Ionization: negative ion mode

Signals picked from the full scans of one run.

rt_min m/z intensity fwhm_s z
1.98 260.016 1.5e1 3 -
1.98 698.091 8.1e0 4 -
1.99 130.089 1.8e1 4 -
2.00 939.075 1.9e1 4 -
2.00 102.947 1.4e1 8 -
2.00 436.045 3.9e1 7 -
2.00 901.117 3.1e1 3 -
2.00 1059.335 1.7e1 4 -
2.00 152.899 1.5e1 8 -
2.00 600.917 1.4e1 5 -
2.00 649.214 1.1e1 3 -
2.02 648.202 2.7e1 3 -
2.02 210.898 4.1e0 5 -
2.03 229.028 7.1e0 5 -
2.04 661.195 2.8e1 5 -
2.04 1007.272 2.2e1 8 -
2.04 927.771 3.0e0 5 -
2.05 935.292 9.8e0 7 -
2.05 740.084 3.4e0 3 -
2.06 113.022 1.5e1 4 -
2.06 687.189 1.3e1 3 -
2.06 130.088 3.0e1 2 -
2.07 306.080 2.8e1 6 -
2.07 161.045 2.5e1 9 -
2.07 145.926 7.0e0 8 -
2.08 1079.836 2.7e1 4 -
2.08 1192.362 1.0e1 3 -
2.09 329.094 1.1e1 3 -
2.10 1233.379 1.5e1 3 -
2.10 102.952 1.2e1 8 -
2.11 1313.900 9.1e0 6 -
2.11 1232.869 2.5e1 4 -
2.11 1386.435 2.0e1 8 -
2.11 190.933 4.4e0 5 -
2.12 115.925 7.1e0 4 -
2.12 134.987 6.1e0 6 -
2.12 162.987 5.1e0 5 -
2.13 1385.408 3.0e1 8 -
2.13 1538.460 1.6e1 3 -
2.13 173.870 6.7e0 7 -
2.14 1385.905 1.8e1 4 -
2.14 1620.505 5.1e0 4 -
2.14 392.007 4.1e0 4 -
2.15 113.027 1.0e1 7 -
2.15 1466.430 5.1e0 3 -
2.15 112.981 3.0e0 5 -
2.16 159.902 8.1e0 3 -
2.16 1538.993 1.2e1 5 -
2.16 143.953 6.1e0 2 -
2.16 229.010 6.1e0 4 -
2.16 926.769 4.1e0 5 -
2.16 104.925 4.1e0 3 -
2.20 617.948 5.1e0 4 -
2.20 101.024 4.1e0 9 -
2.21 306.072 9.1e0 6 -
2.22 479.043 2.3e1 4 -
2.22 152.897 9.7e0 5 -
2.22 565.058 1.6e1 5 -
2.22 134.984 5.1e0 8 -
2.22 339.090 3.8e0 5 -
2.23 553.045 3.2e1 2 -
2.23 102.947 2.0e1 10 -
2.23 173.875 8.1e0 7 -
2.23 1014.789 7.1e0 4 -
2.24 135.047 2.2e1 3 -
2.25 151.037 1.4e1 2 -
2.27 509.056 1.8e1 4 -
2.28 178.979 8.1e0 5 -
2.28 459.983 4.1e0 4 -
2.30 309.113 1.9e1 3 -
2.31 161.041 1.5e1 4 -
2.31 113.024 1.1e1 7 -
2.31 645.120 5.1e0 5 -
2.32 436.039 2.1e1 5 -
2.32 159.897 9.0e0 6 -
2.33 590.036 3.4e1 3 -
2.33 589.024 3.2e1 4 -
2.33 562.116 1.9e1 2 -
2.33 190.926 9.1e0 5 -
2.33 1239.391 1.3e1 4 -
2.33 113.029 5.1e0 4 -
2.34 115.920 7.9e0 3 -
2.35 103.920 1.1e1 10 -
2.35 819.260 6.1e0 5 -
2.36 144.044 1.4e1 3 -
2.38 611.138 3.0e1 5 -
2.38 102.951 1.6e1 9 -
2.39 152.908 9.1e0 6 -
2.42 163.039 4.0e1 3 -
2.42 511.059 5.7e0 6 -
2.43 306.068 1.2e1 4 -
2.43 509.114 1.0e1 5 -
2.45 341.098 2.8e1 4 -
2.45 206.972 9.1e0 5 -
2.46 161.048 2.5e1 3 -
2.46 612.140 1.1e1 7 -
2.47 113.025 1.2e1 3 -
2.47 1009.298 9.1e0 3 -
2.48 396.038 9.1e0 4 -
2.48 117.923 6.2e0 4 -
